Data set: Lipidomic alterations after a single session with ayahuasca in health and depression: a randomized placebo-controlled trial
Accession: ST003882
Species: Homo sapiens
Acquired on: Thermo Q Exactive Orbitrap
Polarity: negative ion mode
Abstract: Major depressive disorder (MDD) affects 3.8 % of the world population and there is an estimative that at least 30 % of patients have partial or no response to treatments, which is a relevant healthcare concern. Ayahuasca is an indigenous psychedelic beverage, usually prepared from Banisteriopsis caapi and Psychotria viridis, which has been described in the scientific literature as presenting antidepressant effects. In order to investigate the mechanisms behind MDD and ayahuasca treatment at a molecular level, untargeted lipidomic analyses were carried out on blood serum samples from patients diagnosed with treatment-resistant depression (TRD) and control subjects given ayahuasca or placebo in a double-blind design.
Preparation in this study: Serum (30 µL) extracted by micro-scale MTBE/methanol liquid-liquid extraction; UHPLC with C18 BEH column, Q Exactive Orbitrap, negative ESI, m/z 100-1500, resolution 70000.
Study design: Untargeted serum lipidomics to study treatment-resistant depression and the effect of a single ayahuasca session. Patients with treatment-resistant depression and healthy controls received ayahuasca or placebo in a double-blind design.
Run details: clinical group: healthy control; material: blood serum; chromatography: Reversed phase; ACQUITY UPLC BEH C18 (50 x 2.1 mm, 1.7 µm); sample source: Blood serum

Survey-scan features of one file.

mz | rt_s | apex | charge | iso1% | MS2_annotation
491.244 | 494 | 7.3e5 | - | - |
489.248 | 495 | 2.0e6 | - | - |
471.282 | 495 | 6.9e5 | - | - |
112.986 | 499 | 1.7e6 | - | - |
816.577 | 501 | 4.9e5 | - | - |
465.280 | 502 | 9.0e5 | - | - |
437.277 | 504 | 5.2e5 | 1 | 31 |
519.240 | 506 | 1.4e6 | - | - |
520.282 | 506 | 1.0e6 | - | - |
531.285 | 506 | 4.3e5 | - | - |
470.280 | 506 | 2.2e6 | - | - |
375.294 | 508 | 4.4e5 | - | - |
465.273 | 511 | 1.2e6 | - | - |
465.335 | 512 | 1.0e6 | 1 | 25 |
661.526 | 513 | 8.4e5 | - | - |
465.043 | 515 | 4.3e5 | - | - |
547.313 | 516 | 7.4e5 | - | - |
279.918 | 516 | 4.4e5 | - | - |
390.313 | 517 | 2.2e6 | - | - |
459.328 | 517 | 5.3e5 | - | - |
683.595 | 518 | 9.7e5 | - | - |
445.354 | 519 | 6.4e5 | 1 | 34 |
465.575 | 520 | 5.0e5 | - | - |
389.309 | 521 | 8.8e6 | - | - |
519.279 | 521 | 3.6e6 | - | - |
662.529 | 521 | 4.6e5 | - | - |
365.266 | 522 | 6.5e5 | - | - |
453.289 | 522 | 1.1e6 | - | - |
465.273 | 523 | 1.4e6 | 1 | 39 |
465.280 | 523 | 1.2e6 | - | - |
391.306 | 524 | 4.6e5 | - | - |
775.614 | 525 | 4.8e5 | - | - |
885.551 | 526 | 8.8e5 | 1 | 66 |
137.028 | 527 | 4.2e5 | - | - |
465.352 | 528 | 7.0e5 | - | - |
465.042 | 528 | 5.0e5 | - | - |
543.230 | 529 | 7.0e5 | - | - |
469.311 | 529 | 5.8e5 | - | - |
861.550 | 529 | 5.0e5 | 1 | 68 |
466.282 | 530 | 4.4e5 | - | - |
690.561 | 533 | 6.6e5 | 1 | 41 |
451.292 | 534 | 1.5e7 | - | - |
406.289 | 535 | 1.8e6 | - | - |
279.918 | 535 | 6.3e5 | - | - |
465.574 | 535 | 4.3e5 | - | - |
601.309 | 539 | 8.9e5 | - | - |
445.258 | 539 | 5.2e5 | - | - |
509.358 | 539 | 5.0e5 | - | - |
405.286 | 540 | 7.2e6 | - | - |
452.295 | 540 | 4.3e6 | - | - |
689.558 | 540 | 1.3e6 | - | - |
556.305 | 540 | 1.0e6 | - | - |
603.251 | 540 | 8.1e5 | 1 | 46 |
483.264 | 540 | 7.3e5 | - | - |
853.589 | 540 | 7.2e5 | 1 | 63 |
465.037 | 540 | 4.9e5 | 1 | 36 |
407.283 | 540 | 4.6e5 | - | - |
697.327 | 540 | 4.3e5 | - | - |
465.308 | 540 | 2.7e8 | 1 | 33 | C23H45O9-
441.263 | 540 | 2.5e7 | 1 | 26 |
615.324 | 540 | 1.0e7 | - | - |
591.280 | 540 | 4.5e6 | - | - |
543.285 | 540 | 2.5e6 | 1 | 43 |
593.277 | 540 | 2.3e6 | - | - |
639.265 | 540 | 7.4e5 | - | - |
670.298 | 540 | 6.5e5 | 1 | 42 |
840.576 | 540 | 5.0e5 | - | - |
693.247 | 540 | 4.8e5 | 1 | 57 |
507.478 | 542 | 4.6e5 | - | - |
555.303 | 543 | 2.3e6 | - | - |
564.344 | 543 | 6.9e5 | 1 | 23 |
493.339 | 543 | 4.5e6 | - | - |
495.337 | 543 | 4.4e5 | - | - |
539.325 | 545 | 7.7e5 | - | - |
594.279 | 546 | 8.4e5 | - | - |
137.027 | 546 | 4.4e5 | - | - |
864.577 | 548 | 1.9e6 | 1 | 52 | PC 38:6, C46H80NO8P [M+CH3COO]-
585.331 | 548 | 5.7e5 | 1 | 34 |
616.326 | 550 | 4.5e6 | 1 | 43 |
494.342 | 550 | 1.6e6 | - | - |
669.296 | 550 | 1.3e6 | - | - |
112.986 | 551 | 1.9e6 | - | - |
592.282 | 551 | 1.9e6 | - | - |
557.300 | 551 | 4.9e5 | 1 | 33 |
279.918 | 553 | 9.1e5 | - | - |
618.325 | 553 | 6.7e5 | - | - |
870.624 | 556 | 7.4e5 | - | - | PC 38:3, C46H86NO8P [M+CH3COO]-
279.918 | 559 | 1.3e6 | - | - |
496.313 | 559 | 8.2e5 | - | - |
465.280 | 562 | 4.7e5 | - | - |
137.028 | 569 | 5.1e5 | - | - |
279.918 | 586 | 6.0e5 | - | - |
279.918 | 597 | 6.9e5 | - | - |
618.299 | 598 | 4.0e6 | 1 | 43 |
643.555 | 598 | 6.1e5 | 1 | 49 |
840.577 | 598 | 5.2e6 | 1 | 49 |
582.378 | 598 | 5.2e5 | - | - |
667.600 | 599 | 2.5e6 | 1 | 40 |
670.575 | 600 | 1.0e6 | 1 | 48 |
866.592 | 602 | 4.2e5 | - | - |
137.027 | 603 | 4.7e5 | - | - |
511.331 | 608 | 7.1e5 | - | - |
549.526 | 608 | 4.6e5 | 1 | 50 |
510.329 | 610 | 1.9e6 | - | - |
447.334 | 610 | 4.7e5 | - | - |
484.313 | 610 | 4.5e5 | - | - |
485.307 | 611 | 7.7e5 | 1 | 34 |
317.037 | 611 | 1.8e6 | - | - |
507.354 | 612 | 1.8e7 | 1 | 32 | C26H51O9-
483.310 | 612 | 1.5e6 | - | - |
868.608 | 618 | 1.3e6 | - | - | PC 38:4, C46H84NO8P [M+CH3COO]-
367.358 | 618 | 7.0e5 | - | - |
353.014 | 619 | 7.8e5 | - | - |
380.033 | 619 | 4.7e5 | - | - |
377.058 | 619 | 8.8e5 | 1 | 22 |
869.612 | 621 | 6.5e5 | - | - |
759.566 | 621 | 4.5e5 | - | - |
293.891 | 621 | 4.2e5 | - | - |
292.892 | 622 | 1.9e6 | - | - |
390.914 | 622 | 5.2e5 | - | - |
535.386 | 622 | 4.9e5 | 1 | 33 |
423.421 | 624 | 5.4e5 | - | - |
310.902 | 624 | 1.9e6 | - | - |
997.831 | 624 | 6.8e5 | 1 | 67 |
174.955 | 624 | 6.7e5 | - | - |
213.026 | 624 | 4.2e5 | - | - |
172.958 | 625 | 8.0e6 | - | - |
374.895 | 625 | 1.4e6 | - | - |
284.991 | 625 | 1.0e6 | - | - |
173.958 | 625 | 9.1e5 | - | - |
801.265 | 625 | 8.5e5 | 1 | 64 |
541.348 | 625 | 6.6e5 | - | - |
768.316 | 625 | 5.9e5 | - | - |
941.806 | 625 | 5.7e5 | 1 | 69 |
141.011 | 625 | 4.5e5 | - | - |
452.295 | 626 | 2.2e6 | - | - |
208.935 | 626 | 2.0e6 | - | - |
965.851 | 626 | 1.3e6 | 1 | 75 |
741.298 | 626 | 1.1e6 | 1 | 48 |
233.924 | 626 | 9.2e5 | - | - |
591.573 | 626 | 8.9e5 | 1 | 52 |
765.341 | 626 | 5.3e5 | 1 | 48 |
490.874 | 626 | 4.8e5 | - | - |
688.312 | 626 | 4.4e5 | - | - |
615.271 | 626 | 8.5e5 | 1 | 53 |
537.382 | 626 | 5.1e5 | - | - |
543.230 | 626 | 4.5e5 | - | - |
643.356 | 626 | 4.3e5 | - | - |
154.947 | 627 | 4.6e6 | - | - |
468.309 | 627 | 1.6e6 | - | - |
254.949 | 627 | 1.6e6 | - | - |
765.288 | 627 | 7.8e5 | 1 | 56 |
292.946 | 627 | 6.4e5 | - | - |
445.258 | 627 | 4.3e5 | - | - |
540.322 | 628 | 1.7e7 | 1 | 37 |
441.263 | 628 | 1.7e7 | - | - |
451.292 | 628 | 7.9e6 | - | - |
389.310 | 628 | 5.1e6 | - | - |
202.988 | 628 | 4.3e6 | - | - |
477.326 | 628 | 3.9e6 | 1 | 31 |
127.001 | 628 | 2.9e6 | - | - |
352.929 | 628 | 2.1e6 | 1 | 15 |
270.926 | 628 | 8.4e5 | - | - |
675.292 | 628 | 8.1e5 | - | - |
406.289 | 628 | 6.9e5 | - | - |
687.310 | 628 | 6.7e5 | - | - |
392.905 | 628 | 5.2e5 | - | - |
526.331 | 628 | 4.6e5 | - | - |
255.949 | 628 | 4.4e5 | - | - |
543.285 | 629 | 1.2e6 | - | - |
232.979 | 629 | 7.8e5 | - | - |
453.290 | 629 | 5.7e5 | 1 | 36 |
483.264 | 629 | 4.2e5 | - | - |
660.346 | 629 | 7.5e5 | - | - |
155.947 | 629 | 5.1e5 | - | - |
523.331 | 630 | 8.6e6 | 1 | 41 |
597.350 | 630 | 7.4e5 | 1 | 62 |
370.869 | 630 | 5.7e5 | - | - |
232.925 | 631 | 5.8e6 | - | - |
223.020 | 631 | 3.4e6 | 1 | 9 |
591.318 | 631 | 2.2e6 | 1 | 45 |
657.372 | 631 | 2.1e6 | 1 | 54 |
434.862 | 631 | 6.8e5 | - | - |
547.313 | 631 | 6.3e5 | - | - |
537.347 | 631 | 1.2e8 | 1 | 40 |
513.303 | 631 | 1.1e7 | 1 | 32 |
479.322 | 631 | 1.0e6 | 1 | 40 |
633.327 | 631 | 9.3e5 | 1 | 43 |
381.374 | 631 | 7.0e5 | - | - |
521.237 | 631 | 5.8e5 | - | - |
661.348 | 631 | 5.5e5 | - | - |
390.313 | 632 | 1.3e6 | - | - |
210.932 | 632 | 9.3e5 | - | - |
543.320 | 632 | 7.4e5 | - | - |
412.896 | 632 | 6.9e5 | - | - |
544.287 | 632 | 4.9e5 | - | - |
818.593 | 633 | 3.7e6 | 1 | 51 |
314.928 | 633 | 1.9e6 | - | - |
414.887 | 633 | 8.0e5 | - | - |
561.288 | 633 | 5.3e5 | - | - |
